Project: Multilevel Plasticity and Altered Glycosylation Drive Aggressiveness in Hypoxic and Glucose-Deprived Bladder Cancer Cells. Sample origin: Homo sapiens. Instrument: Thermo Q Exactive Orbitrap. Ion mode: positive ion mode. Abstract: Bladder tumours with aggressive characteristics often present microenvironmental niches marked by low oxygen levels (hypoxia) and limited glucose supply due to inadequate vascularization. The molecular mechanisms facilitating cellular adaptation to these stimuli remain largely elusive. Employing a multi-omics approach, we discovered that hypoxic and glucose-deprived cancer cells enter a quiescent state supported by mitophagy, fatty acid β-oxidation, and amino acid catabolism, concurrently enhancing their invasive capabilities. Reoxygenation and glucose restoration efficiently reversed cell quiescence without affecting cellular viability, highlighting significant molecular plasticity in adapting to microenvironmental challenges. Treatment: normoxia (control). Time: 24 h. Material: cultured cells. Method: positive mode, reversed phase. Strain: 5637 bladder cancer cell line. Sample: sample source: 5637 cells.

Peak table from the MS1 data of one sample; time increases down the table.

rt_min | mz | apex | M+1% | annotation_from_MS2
1.29 | 133.0319 | 2.6e6 | - |
1.29 | 175.0017 | 2.5e6 | - |
1.29 | 136.0758 | 2.1e6 | - |
1.29 | 113.0349 | 2.0e6 | - |
1.29 | 138.0429 | 1.6e6 | - |
1.29 | 348.0702 | 1.5e6 | - |
1.29 | 130.0501 | 1.1e6 | - |
1.29 | 174.9915 | 1.0e6 | - |
1.29 | 330.0728 | 1.0e6 | - |
1.29 | 136.0618 | 7.7e5 | - |
1.29 | 133.0078 | 7.3e5 | - |
1.29 | 185.9848 | 7.0e5 | - |
1.29 | 318.1194 | 6.1e5 | - |
1.29 | 204.1231 | 5.8e5 | - |
1.29 | 147.0441 | 4.9e5 | - |
1.29 | 179.0485 | 4.8e5 | - |
1.29 | 364.0650 | 4.4e5 | - |
1.29 | 307.0832 | 4.3e5 | - |
1.29 | 164.1434 | 4.2e5 | - |
1.29 | 151.0182 | 4.0e5 | - |
1.29 | 156.0769 | 4.0e5 | - |
1.31 | 165.0546 | 1.6e6 | - |
1.31 | 174.0342 | 1.1e6 | - |
1.31 | 70.0134 | 7.9e5 | - |
1.31 | 173.5227 | 3.9e5 | - |
1.38 | 155.9742 | 3.9e5 | - |
1.40 | 128.9713 | 3.8e5 | - |
1.46 | 132.1020 | 2.2e7 | 6 |
1.46 | 86.0971 | 3.8e6 | 5 |
1.46 | 291.0698 | 2.5e6 | 10 |
1.48 | 268.1039 | 5.2e6 | 10 |
1.48 | 269.0879 | 3.6e6 | 11 | C10H12N4O5 [M+H]+
1.48 | 307.0437 | 1.1e6 | - |
1.48 | 284.0988 | 7.1e5 | - |
1.48 | 152.0567 | 6.6e5 | - |
1.48 | 201.0083 | 5.2e5 | - |
1.50 | 163.1229 | 6.6e5 | 12 |
1.55 | 218.1387 | 9.5e5 | - |
1.57 | 130.0081 | 1.1e6 | - |
1.59 | 163.0390 | 5.1e6 | 10 |
1.59 | 472.2400 | 3.9e5 | - |
1.66 | 120.0239 | 6.5e6 | 2 |
1.72 | 250.0933 | 1.5e6 | - |
1.72 | 263.0695 | 4.8e5 | - |
1.74 | 166.0863 | 3.5e7 | 10 | C9H12NO2+
1.74 | 120.0810 | 3.1e7 | 9 |
1.74 | 103.0547 | 1.3e6 | - |
1.74 | 158.0029 | 6.6e5 | - |
1.74 | 131.0492 | 5.5e5 | - |
1.74 | 149.0598 | 4.7e5 | - |
1.78 | 89.5075 | 3.3e6 | - |
1.81 | 220.1179 | 3.2e6 | - |
1.83 | 330.2022 | 5.6e5 | - |
1.85 | 171.9929 | 2.2e6 | - |
1.87 | 131.9744 | 1.6e6 | - |
1.89 | 232.1543 | 6.3e6 | 12 | C11H22NO4+
1.89 | 247.1288 | 4.8e5 | - |
1.91 | 621.3176 | 1.9e6 | - |
1.91 | 709.9331 | 1.8e6 | - |
1.91 | 710.0762 | 1.7e6 | - |
1.91 | 621.4429 | 1.7e6 | - |
1.91 | 621.1923 | 1.3e6 | 65 |
1.91 | 710.2197 | 1.2e6 | - |
1.91 | 709.7898 | 1.2e6 | - |
1.91 | 621.5683 | 1.1e6 | - |
1.91 | 710.3624 | 7.3e5 | - |
1.91 | 621.0669 | 5.7e5 | - |
1.91 | 828.0868 | 5.3e5 | 79 |
1.91 | 827.9200 | 5.0e5 | 112 |
1.91 | 621.8188 | 4.2e5 | - |
1.91 | 709.6466 | 4.0e5 | - |
1.91 | 710.5057 | 3.9e5 | - |
1.96 | 146.1175 | 7.3e5 | - | C7H16NO2+
1.96 | 593.9052 | 6.2e5 | - |
1.96 | 594.1058 | 5.3e5 | - |
1.98 | 298.0966 | 6.7e6 | 12 | C11H15N5O3S [M+H]+
1.98 | 188.0706 | 6.6e6 | 10 |
1.98 | 205.0970 | 5.5e6 | 12 | Tryptophan, C11H12N2O2 [M+H]+
1.98 | 618.0724 | 7.7e5 | - |
1.98 | 617.9472 | 6.8e5 | - |
1.98 | 136.0617 | 6.7e5 | - |
1.98 | 706.0810 | 6.0e5 | - |
1.98 | 706.3673 | 5.6e5 | - |
1.98 | 618.1983 | 5.4e5 | - |
1.98 | 706.2242 | 5.2e5 | - |
2.00 | 200.0473 | 1.3e8 | 10 |
2.00 | 154.0418 | 3.8e7 | 8 |
2.00 | 84.0814 | 5.1e6 | - |
2.00 | 118.0654 | 2.8e6 | 8 | C8H8N+
2.00 | 119.0732 | 1.4e6 | - |
2.00 | 141.0101 | 6.0e5 | - |
2.00 | 283.9994 | 4.8e5 | - |
2.00 | 299.9718 | 4.2e5 | - |
2.00 | 705.9380 | 3.9e5 | - |
2.00 | 137.0153 | 3.9e5 | - |
2.02 | 431.2262 | 7.0e5 | - |
2.02 | 538.5303 | 5.5e5 | 62 |
2.02 | 431.0257 | 5.2e5 | - |
2.02 | 538.7810 | 4.9e5 | - |
2.04 | 167.1067 | 7.6e5 | 11 |
2.06 | 102.0135 | 3.8e6 | - |
2.06 | 225.1096 | 4.2e5 | - |
2.12 | 174.1853 | 1.4e6 | 11 |
2.12 | 110.5221 | 4.4e5 | - |
2.12 | 180.1019 | 4.2e5 | - |
2.14 | 149.0743 | 7.8e5 | - |
2.14 | 502.5124 | 5.2e5 | - |
2.17 | 246.1699 | 1.3e6 | - | C12H24NO4+
2.19 | 130.1592 | 5.9e6 | 8 |
2.19 | 81.5213 | 3.1e6 | - |
2.19 | 155.1066 | 5.3e5 | - |
2.25 | 125.9864 | 6.9e6 | - |
2.27 | 169.9773 | 1.0e6 | - |
2.29 | 183.1016 | 1.2e6 | 10 |
2.31 | 122.0967 | 5.2e6 | 9 |
2.38 | 89.5074 | 4.4e6 | - |
2.38 | 214.0629 | 9.1e5 | - |
2.38 | 215.1253 | 4.0e5 | - |
2.42 | 141.9587 | 7.3e6 | - |
2.42 | 211.1329 | 4.3e5 | - |
2.48 | 99.0142 | 4.7e5 | - |
2.50 | 81.5213 | 3.4e6 | - |
2.52 | 170.1176 | 1.0e6 | - |
2.52 | 240.1804 | 9.0e5 | - | C10H22O5 [M+NH4]+
2.52 | 125.0963 | 4.1e5 | - |
2.56 | 79.0219 | 3.0e6 | - |
2.56 | 123.1171 | 8.7e5 | 10 |
2.56 | 107.0860 | 5.2e5 | - |
2.58 | 179.9903 | 4.0e5 | - |
2.63 | 325.2218 | 5.2e5 | - |
2.65 | 141.9587 | 7.1e6 | - |
2.67 | 136.0245 | 6.8e5 | - |
2.67 | 113.9663 | 4.3e5 | - |
2.67 | 230.8899 | 3.9e5 | - |
2.69 | 114.9673 | 5.3e5 | - |
2.71 | 211.1329 | 6.3e5 | - |
2.71 | 270.0422 | 5.1e5 | - |
2.75 | 163.0390 | 4.4e6 | - |
2.79 | 123.0406 | 2.7e6 | - |
2.81 | 89.5074 | 4.9e6 | - |
2.81 | 116.1073 | 6.8e5 | - |
2.84 | 143.0490 | 1.2e6 | - |
2.84 | 267.0539 | 5.5e5 | - |
2.84 | 122.5362 | 4.3e5 | - |
2.84 | 137.0597 | 4.2e5 | - |
2.86 | 165.0911 | 2.6e6 | 10 | C10H13O2+
2.86 | 131.5413 | 5.6e5 | - |
2.86 | 308.0804 | 4.0e5 | - |
2.88 | 251.1853 | 7.1e5 | - |
2.90 | 109.0228 | 5.1e5 | - |
2.94 | 198.0009 | 4.0e5 | - |
2.96 | 218.2115 | 8.6e5 | - |
2.96 | 109.0228 | 5.9e5 | - |
3.02 | 89.5074 | 5.1e6 | - |
3.04 | 113.9640 | 2.1e7 | - |
3.04 | 141.9587 | 7.2e6 | - |
3.04 | 111.9687 | 1.7e6 | - |
3.07 | 247.9432 | 1.3e6 | - |
3.07 | 287.8886 | 6.3e5 | - |
3.09 | 143.0396 | 1.2e7 | 5 |
3.17 | 82.5378 | 1.3e6 | - |
3.17 | 284.0578 | 1.0e6 | - |
3.21 | 216.1958 | 1.3e6 | - | C12H26NO2+
3.23 | 109.0228 | 5.8e5 | - |
3.27 | 84.9603 | 8.8e5 | - |
3.30 | 219.9483 | 5.7e5 | - |
3.30 | 97.5149 | 5.3e5 | - |
3.30 | 88.5097 | 3.9e5 | - |
3.32 | 114.9644 | 5.9e5 | - |
3.34 | 125.9864 | 8.8e6 | - |
3.34 | 81.5213 | 4.1e6 | - |
3.34 | 198.1489 | 6.9e5 | - |
3.34 | 203.9760 | 4.6e5 | - |
3.40 | 102.1282 | 3.4e6 | - |
3.40 | 207.1591 | 3.9e5 | - |
3.42 | 167.0128 | 4.8e6 | - |
3.42 | 236.1128 | 4.3e5 | - |
3.46 | 81.5213 | 4.2e6 | - |
3.59 | 130.1228 | 5.4e5 | - |
3.61 | 171.1492 | 7.9e5 | - |
3.61 | 163.0753 | 5.9e5 | - |
3.65 | 102.0135 | 3.0e6 | - |
3.67 | 141.9586 | 6.9e6 | - |
3.69 | 81.5212 | 4.2e6 | - |
3.84 | 89.5074 | 5.5e6 | - |
3.84 | 81.5213 | 4.2e6 | - |
3.84 | 231.9709 | 6.1e5 | - |
3.86 | 212.1645 | 9.9e5 | - | C12H22NO2+
3.86 | 230.1751 | 5.0e5 | - |
3.88 | 246.2427 | 7.2e5 | - |
3.96 | 244.2059 | 1.4e6 | 18 |
3.98 | 81.5213 | 4.4e6 | - |
3.98 | 99.0142 | 5.3e5 | - |
4.02 | 91.0281 | 3.9e5 | - |
4.07 | 125.9864 | 9.4e6 | - |
4.07 | 98.5126 | 7.4e6 | - |
4.07 | 90.0090 | 3.9e5 | - |
4.21 | 110.5221 | 9.1e5 | - |
4.23 | 82.0145 | 5.6e5 | - |
4.25 | 89.5073 | 5.6e6 | - |
4.25 | 81.5212 | 4.4e6 | - |
4.25 | 112.9672 | 3.7e6 | - |
4.36 | 81.5212 | 4.4e6 | - |
4.38 | 226.1800 | 4.7e6 | 14 |
4.38 | 244.1906 | 3.0e6 | 16 | C13H26NO3+
4.38 | 144.1383 | 9.5e5 | - |
4.40 | 183.9888 | 5.7e5 | - |
4.40 | 124.0414 | 4.9e5 | - |
4.48 | 81.5212 | 4.7e6 | - |
4.48 | 216.1594 | 4.3e5 | - |
4.48 | 136.0119 | 3.9e5 | - |
4.50 | 84.0814 | 4.8e6 | - |
4.52 | 212.0198 | 2.2e6 | 9 |
4.52 | 271.9163 | 1.7e6 | 6 |
4.54 | 152.9949 | 1.4e6 | - |
4.56 | 138.9953 | 9.6e5 | - |
4.58 | 110.0204 | 1.2e7 | - |
4.58 | 89.5073 | 5.5e6 | - |
4.58 | 81.5213 | 4.6e6 | - |
4.58 | 89.0089 | 1.1e6 | - |
4.58 | 73.5326 | 5.5e5 | - |
4.60 | 173.1649 | 4.2e5 | - |
4.62 | 180.9898 | 7.6e5 | - |
4.62 | 155.9906 | 4.6e5 | - |
4.65 | 79.0219 | 3.6e6 | - |
4.65 | 143.9968 | 9.2e5 | - |
4.67 | 182.9852 | 1.1e7 | - |
4.67 | 163.0390 | 4.8e6 | - |
4.69 | 154.9902 | 2.1e7 | 4 |
4.69 | 328.9150 | 4.7e5 | - |
4.73 | 111.0808 | 5.7e5 | - |
4.79 | 274.2739 | 5.5e6 | 17 |
4.81 | 89.5074 | 5.4e6 | - |
4.81 | 98.0141 | 1.4e6 | - |
4.81 | 111.0920 | 7.2e5 | - |
4.81 | 199.9753 | 5.8e5 | - |
4.81 | 188.1070 | 4.9e5 | - | C12H14NO+
4.83 | 110.5221 | 1.0e6 | - |
4.83 | 230.2478 | 9.0e5 | 16 |
4.85 | 318.3001 | 1.7e6 | 22 |
4.98 | 81.5212 | 4.5e6 | - |
5.00 | 89.5073 | 5.2e6 | - |
5.00 | 99.0142 | 4.6e5 | - |
5.00 | 90.0090 | 3.9e5 | - |
5.02 | 128.1072 | 1.4e6 | - | C7H14NO+
5.02 | 173.0856 | 1.2e6 | - |
5.02 | 511.4720 | 4.6e5 | 40 |
5.04 | 301.1408 | 9.4e5 | - |
5.04 | 102.0918 | 9.1e5 | - | C5H12NO+
5.08 | 90.5265 | 5.0e6 | - |
5.08 | 145.0352 | 1.1e6 | 7 |
5.08 | 109.0228 | 7.8e5 | - |
5.14 | 158.1539 | 1.3e6 | 8 |
5.14 | 300.9203 | 4.3e5 | - |
5.21 | 192.1382 | 5.8e6 | 14 | C12H18NO+
5.21 | 109.0228 | 7.2e5 | - |
5.23 | 440.2769 | 4.2e6 | 22 | LPC 12:0, C20H42NO7P [M+H]+
5.23 | 268.1149 | 1.3e6 | - |
5.23 | 260.1288 | 9.4e5 | - |
5.23 | 239.6156 | 6.6e5 | 20 |
5.27 | 228.1958 | 1.3e6 | 15 | C13H26NO2+
5.27 | 250.1776 | 7.2e5 | - |
5.29 | 110.5221 | 9.5e5 | - |
5.33 | 74.0608 | 5.8e5 | - |
5.44 | 440.2769 | 2.8e7 | 22 | LPC 12:0, C20H42NO7P [M+H]+
5.44 | 268.1151 | 7.4e6 | 27 |
5.44 | 104.1074 | 4.5e6 | 6 |
5.44 | 260.1289 | 4.2e6 | 27 |
5.44 | 239.6156 | 4.1e6 | 23 |
5.44 | 459.2503 | 1.6e6 | 47 |
5.44 | 467.2368 | 1.4e6 | 47 |
5.44 | 267.6168 | 1.2e6 | - |
5.44 | 252.1401 | 1.2e6 | 32 |
5.44 | 462.2588 | 1.1e6 | 21 |
5.44 | 524.2295 | 9.3e5 | 23 |
5.44 | 310.0911 | 8.3e5 | 33 |
5.44 | 540.2017 | 8.3e5 | 23 |
5.44 | 318.0773 | 6.2e5 | - |
5.44 | 267.1173 | 5.3e5 | - |
5.44 | 247.6016 | 4.9e5 | 20 |
5.44 | 482.2456 | 4.2e5 | - |
5.44 | 248.6209 | 4.1e5 | - |
5.44 | 494.1964 | 4.1e5 | 34 |
5.45 | 281.5918 | 4.3e5 | - |
5.48 | 158.1540 | 2.5e6 | 10 | C9H20NO+
5.58 | 172.1696 | 6.9e5 | 14 |
5.58 | 99.0142 | 4.0e5 | - |
5.60 | 125.0381 | 5.7e5 | - |
5.62 | 88.0763 | 4.3e5 | - |
5.64 | 249.2059 | 3.8e6 | 14 | C13H29O4+
5.64 | 271.1878 | 7.3e5 | 14 |
5.64 | 173.1537 | 4.5e5 | - |
5.66 | 123.0406 | 3.7e6 | - |
5.66 | 302.3052 | 2.8e6 | 19 |
5.69 | 181.9882 | 2.4e6 | - |
5.69 | 99.0142 | 4.4e5 | - |
5.71 | 312.9427 | 6.4e5 | - |
5.71 | 346.3314 | 5.1e5 | 24 |
5.73 | 84.0814 | 4.6e6 | 7 |
5.77 | 317.1148 | 3.8e5 | - |
5.81 | 89.5076 | 3.8e6 | - |
5.83 | 281.0945 | 6.0e5 | - |
5.98 | 300.2895 | 5.0e5 | 21 |
6.00 | 89.5074 | 4.3e6 | - |
6.00 | 151.0353 | 1.9e6 | 5 |
6.04 | 229.1046 | 7.3e5 | 11 |
6.04 | 180.0381 | 6.2e5 | 18 |
6.04 | 190.0499 | 4.7e5 | - |
6.04 | 307.0487 | 4.5e5 | - |
6.06 | 149.0234 | 2.4e7 | 9 |
6.06 | 177.0546 | 9.1e6 | 11 |
6.06 | 245.0783 | 3.6e6 | 14 |
6.06 | 223.0964 | 3.0e6 | 13 | C12H14O4 [M+H]+
6.06 | 172.0519 | 7.8e5 | 16 |
6.06 | 261.0523 | 5.6e5 | - |
6.06 | 121.0287 | 4.1e5 | - |
6.06 | 323.0209 | 4.0e5 | - |
6.21 | 97.9919 | 2.4e6 | - |
6.23 | 110.5221 | 8.0e5 | - |
6.27 | 102.1282 | 5.0e6 | - |
6.27 | 317.1357 | 8.0e5 | 20 |
6.27 | 108.0812 | 7.8e5 | - | C7H10N+
6.27 | 277.1433 | 7.4e5 | 19 |
6.27 | 331.0020 | 4.9e5 | - |
6.29 | 327.0079 | 1.7e6 | 9 |
6.33 | 214.1260 | 7.4e5 | - |
6.40 | 167.0128 | 6.9e6 | - |
6.40 | 154.0049 | 4.1e5 | - |
6.46 | 153.9933 | 2.5e6 | - |
6.48 | 112.9788 | 5.1e5 | - |
6.52 | 330.3364 | 3.4e6 | 22 | C20H44NO2+
6.57 | 79.0219 | 3.5e6 | - |
6.57 | 374.3627 | 9.6e5 | 25 |
6.59 | 84.0814 | 4.3e6 | - |
6.61 | 415.2112 | 6.1e6 | 27 |
6.61 | 432.2379 | 4.7e6 | 26 |
6.61 | 453.1672 | 2.4e6 | 27 |
6.61 | 437.1933 | 2.0e6 | 25 |
6.61 | 119.0858 | 1.7e6 | 10 |
6.61 | 135.0805 | 7.6e5 | 13 |
6.61 | 460.2692 | 5.3e5 | 33 |
6.61 | 247.5961 | 4.6e5 | 24 |
6.61 | 514.3162 | 4.4e5 | 28 |
6.63 | 295.1102 | 2.1e6 | 13 |
6.63 | 279.1381 | 1.1e6 | 15 |
6.63 | 294.1132 | 5.7e5 | 24 |
6.71 | 186.1853 | 4.9e5 | - |
6.90 | 114.0917 | 7.5e6 | - | C6H12NO+
6.90 | 89.0716 | 2.2e6 | - |
6.90 | 100.0762 | 9.3e5 | 7 |
6.93 | 111.0395 | 9.0e5 | - |
6.95 | 109.5220 | 2.1e6 | - |
6.95 | 94.0457 | 2.0e6 | - |
6.97 | 227.2005 | 8.2e5 | 14 | C14H27O2+
6.97 | 270.9194 | 4.1e5 | - |
6.99 | 111.0207 | 4.3e5 | - |
7.01 | 102.0343 | 8.4e6 | - |
7.03 | 400.3419 | 2.0e6 | 23 | C23H46NO4+
7.05 | 415.2112 | 7.3e5 | 29 |
7.05 | 437.1932 | 5.9e5 | 28 |
7.05 | 453.1671 | 5.2e5 | 26 |
7.05 | 168.0162 | 4.1e5 | - |
7.07 | 89.5076 | 2.1e6 | - |
7.07 | 164.0668 | 4.5e5 | - |
7.07 | 494.3239 | 4.1e5 | 26 |
7.12 | 139.0179 | 2.1e6 | - |
7.18 | 149.0597 | 6.8e5 | - | C9H9O2+
7.18 | 337.1043 | 6.0e5 | 20 |
7.24 | 102.5360 | 7.8e5 | - |
7.24 | 115.0950 | 6.0e5 | - |
7.24 | 426.3574 | 5.8e5 | 26 |
7.27 | 142.1227 | 1.2e6 | - | C8H16NO+
7.27 | 122.5474 | 6.4e5 | - |
7.31 | 259.1668 | 5.2e5 | 17 |
7.31 | 219.1743 | 4.9e5 | 18 |
7.31 | 237.1848 | 4.6e5 | 18 |
7.39 | 358.3677 | 1.4e6 | 22 | C22H48NO2+
7.39 | 402.3939 | 4.9e5 | 30 |
7.39 | 110.5221 | 3.9e5 | - |
7.46 | 200.2009 | 5.9e5 | - |
7.48 | 184.0029 | 6.0e5 | - |
7.59 | 89.0716 | 2.1e6 | - |
7.59 | 496.3396 | 6.8e5 | 25 | LPC 16:0, C24H50NO7P [M+H]+
7.70 | 255.9441 | 7.2e5 | - |
7.72 | 369.3514 | 4.3e5 | - |
7.83 | 267.6468 | 7.2e5 | 30 |
7.83 | 288.1601 | 5.4e5 | 26 |
7.85 | 496.3395 | 3.8e6 | 27 | LPC 16:0, C24H50NO7P [M+H]+
7.85 | 104.1074 | 1.3e6 | 6 | C5H14NO+
7.85 | 428.3733 | 3.9e5 | 30 |
7.87 | 327.0779 | 4.1e5 | - |
7.92 | 267.1718 | 4.5e5 | 12 |
7.96 | 522.3553 | 1.1e6 | 26 | LPC 18:1, C26H52NO7P [M+H]+
8.03 | 102.0344 | 6.4e6 | - |
8.09 | 265.2161 | 1.0e6 | 17 |
8.11 | 480.3084 | 7.4e5 | 27 | LPE 18:1, C23H46NO7P [M+H]+
8.14 | 438.2978 | 1.2e6 | 22 | C21H45NO6P+
8.16 | 89.0716 | 2.0e6 | - |
8.18 | 522.3552 | 3.5e6 | 28 | LPC 18:1, C26H52NO7P [M+H]+
8.20 | 104.1074 | 1.3e6 | 6 | C5H14NO+
